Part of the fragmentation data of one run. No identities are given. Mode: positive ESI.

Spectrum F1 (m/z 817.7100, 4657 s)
other peaks: 185.9615, 677.5691, 757.6394, 758.6147, 759.6667, 798.8611, 800.8535 | main peaks: 183.9823, 184.9999, 799.7721

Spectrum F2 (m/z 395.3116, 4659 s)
other peaks: 109.0381, 123.1390, 125.0991, 137.1155, 139.1475, 151.1329, 165.0618, 167.0322, 179.1889, 191.1172, 193.1957, 233.1783, 235.2411, 307.2006, 337.2362, 349.3060, 351.3503, 353.3106, 359.2315, 378.3285 | main peaks: 335.2481, 377.2774

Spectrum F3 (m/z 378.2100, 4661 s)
other peaks: 111.0182, 113.0568, 115.0567, 123.0933, 155.0626, 195.2043, 222.0910, 248.1535, 306.9211, 320.1651, 334.2346, 336.2343, 359.3568, 363.3316 | main peaks: 99.1145, 100.1274, 318.2788, 333.2464, 342.2957, 343.2269, 360.2411, 361.2128

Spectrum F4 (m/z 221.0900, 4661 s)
other peaks: 102.9524, 104.9680, 116.9680, 132.9993 | main peaks: 118.9836, 161.0305, 179.0411, 221.0876

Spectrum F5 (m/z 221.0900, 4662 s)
other peaks: 109.1486, 147.0865, 161.9798, 164.1458, 165.0453, 165.9326, 175.1531, 193.1574, 204.0329 | main peaks: 161.0507, 163.0877, 179.1320, 203.1556

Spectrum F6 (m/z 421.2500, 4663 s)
other peaks: 127.0374, 128.1657, 155.0358, 169.1827, 227.1797, 239.1001, 276.2596, 277.1870, 291.1101, 294.2697, 295.1768, 309.1824, 321.3579, 333.3129, 359.2745, 361.2789, 363.2956, 375.3493, 379.3329, 385.4004, 404.2849 | main peaks: 403.2955

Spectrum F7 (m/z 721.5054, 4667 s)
other peaks: 449.4226, 479.2889, 515.4374, 517.5178, 578.7377, 579.3990, 603.6324, 604.4619, 605.8689, 647.6240, 662.6123, 665.4810, 675.5997, 676.7946, 686.6218 | main peaks: 184.0723, 661.5236, 663.6317, 685.6006, 702.8624, 703.6960, 704.7515

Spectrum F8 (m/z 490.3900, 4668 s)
other peaks: 123.0917, 139.1148, 169.1895, 295.1174, 332.3071, 355.2710, 362.3602, 371.3652, 402.3485, 427.1720, 430.4177, 432.4936, 433.5156, 434.3941, 444.4333, 446.3181, 471.6947 | main peaks: 391.2897, 445.4259, 455.3220, 472.4882, 473.4240

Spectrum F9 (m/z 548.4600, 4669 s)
other peaks: 305.3329, 306.1784, 413.3385, 418.4025, 447.7584, 461.2202, 471.4051, 472.4591, 475.4167, 488.5498, 489.4908, 502.6576, 503.4852, 505.5530, 506.3890, 512.4587, 513.3746 | main peaks: 448.4316, 449.4456, 490.4297, 530.4802, 531.3944

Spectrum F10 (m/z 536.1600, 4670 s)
other peaks: 100.1121, 147.0654, 167.0552, 221.0842, 223.0634, 239.0950, 302.9085, 320.9192, 341.0178, 344.9760, 358.8444, 359.0284, 433.8518, 434.8592, 451.8610, 503.1070 | main peaks: 149.0448, 281.0511, 299.0617, 415.0366, 417.8571, 476.8702

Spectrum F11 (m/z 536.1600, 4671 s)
other peaks: 517.5272, 519.7003 | main peaks: 281.0373, 503.1313, 519.0500

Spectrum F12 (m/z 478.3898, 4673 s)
other peaks: 418.2606, 420.1647, 432.6544, 442.2952, 461.2748 | main peaks: 433.3539, 460.3490

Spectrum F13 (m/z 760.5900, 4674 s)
other peaks: 280.9897, 282.0935, 282.9650, 343.0394, 429.2053, 430.1520, 431.1532, 503.2411, 504.0930, 547.4528, 700.5562, 702.6200, 724.6639, 725.5977, 741.9172, 743.6631 | main peaks: 183.9800, 505.1097, 742.7052

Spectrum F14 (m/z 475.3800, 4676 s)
other peaks: 149.0237, 169.1660, 237.1031, 238.0242, 239.1388, 307.2659, 321.1292, 335.2599, 363.2603, 387.2961, 415.2385, 416.2950, 417.2455, 430.2625, 439.3300 | main peaks: 141.0898, 289.0563, 303.2080, 317.1533, 419.1641, 457.3477, 458.3622

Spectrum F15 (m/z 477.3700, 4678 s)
other peaks: 191.2378, 255.0973, 285.0982, 291.2035, 303.2678, 321.2597, 323.2605, 329.1611, 349.3246, 378.2639, 389.2997, 403.2397, 417.2610, 419.3445, 420.3691, 421.2306, 431.4821, 432.3901, 441.3847, 442.3812, 460.2753 | main peaks: 459.3770

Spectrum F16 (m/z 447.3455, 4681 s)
other peaks: 148.9426 | main peaks: 85.1051, 99.0989, 141.0316, 289.0724, 307.1505

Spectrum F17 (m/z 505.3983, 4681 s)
other peaks: 192.0832, 269.2953, 277.3323, 281.2478, 283.2444, 319.3139, 403.4004, 405.4118, 417.2339, 443.5282, 445.4636, 448.0375, 455.6938, 460.2959, 469.4754, 470.2922, 486.4637, 488.9898, 497.6630 | main peaks: 447.1294, 487.4460, 488.1778

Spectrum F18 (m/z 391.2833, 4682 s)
other peaks: 260.3199, 373.3176 | main peaks: 113.0913, 148.9545, 167.0059, 261.1123, 279.1278

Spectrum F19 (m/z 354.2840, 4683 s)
other peaks: 336.4080 | main peaks: 103.0612, 175.0592, 337.2321

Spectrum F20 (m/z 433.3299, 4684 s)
other peaks: 211.0253, 275.7028, 319.0248, 321.8924, 375.3917, 416.3155 | main peaks: 85.0982, 127.0410, 141.0885, 148.9765, 275.1013, 289.1528, 293.1894, 307.1833, 320.9340, 322.9541, 415.3639

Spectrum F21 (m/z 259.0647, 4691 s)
other peaks: 117.1102, 147.1534, 153.0492, 156.9511, 169.1072, 171.1094, 175.0957, 197.2536, 199.8679, 213.0480, 216.1314, 223.2096, 229.0756 | main peaks: 185.0555, 199.0623, 201.1179, 203.1555, 217.1044, 227.2604, 231.1738, 241.1670, 242.1571

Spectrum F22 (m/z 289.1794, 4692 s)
other peaks: 114.0956, 123.1420, 135.1362, 149.0949, 179.1944, 191.2461, 201.2539, 219.2278, 226.2468, 227.2028, 230.0583, 231.2144, 243.2591, 245.2939, 247.1644, 253.2411, 257.1888, 272.9994 | main peaks: 106.1459, 229.1081, 271.2692, 272.1230

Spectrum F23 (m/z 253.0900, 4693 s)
other peaks: 100.1120, 116.9680, 126.9369, 150.9731, 195.0354, 235.1664 | main peaks: 108.9264, 132.9626, 168.9837, 211.0304

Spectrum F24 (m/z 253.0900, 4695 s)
other peaks: 151.0634, 169.0078, 177.1017, 193.1385, 197.1388, 207.2295, 210.1968, 217.1068, 236.0954 | main peaks: 195.0221, 210.9960, 235.1460

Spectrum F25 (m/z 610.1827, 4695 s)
other peaks: 100.1120, 239.0944, 266.9987, 281.0509, 283.2628, 344.9765, 400.9837, 415.0362, 418.9951 | main peaks: 149.0447, 221.0838, 285.0092, 299.0614, 355.0693

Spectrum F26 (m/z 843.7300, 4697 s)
other peaks: 393.2412, 573.5240, 655.5243, 758.7050, 781.8140, 783.7047, 785.1688, 807.8257, 826.7913 | main peaks: 184.0070, 825.7897

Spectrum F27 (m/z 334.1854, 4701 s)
other peaks: 99.0951, 139.1199, 140.9643, 155.1380, 241.1394, 292.1371, 298.1318 | main peaks: 97.0783, 101.0558, 109.0684, 111.0789, 113.0738, 115.0728, 149.0546, 167.0461, 169.0166, 171.1040, 271.2033, 274.1547, 299.1984, 316.2022, 317.1549

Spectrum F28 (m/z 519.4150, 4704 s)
other peaks: 123.0457, 195.1090, 253.1909, 255.1780, 281.1306, 389.2951, 419.3065, 420.3339, 431.2995, 443.2886, 445.2628, 456.4063, 457.4821, 474.3218, 475.5345, 483.5132, 500.4853, 503.3232 | main peaks: 459.3611, 461.3143, 501.4125, 502.3578

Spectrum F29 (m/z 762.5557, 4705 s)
other peaks: 185.0766, 495.2654, 551.3273, 607.3901 | main peaks: 100.1121, 184.0730

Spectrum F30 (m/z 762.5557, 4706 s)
other peaks: 607.5095, 744.4799 | main peaks: 184.0316, 663.4917

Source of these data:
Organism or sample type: Mus musculus
MS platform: LTQ Orbitrap Velos
Study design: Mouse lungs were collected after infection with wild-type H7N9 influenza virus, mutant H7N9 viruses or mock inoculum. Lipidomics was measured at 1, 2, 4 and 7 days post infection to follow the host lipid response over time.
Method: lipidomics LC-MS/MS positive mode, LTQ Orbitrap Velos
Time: 4 days
Material: lung
Data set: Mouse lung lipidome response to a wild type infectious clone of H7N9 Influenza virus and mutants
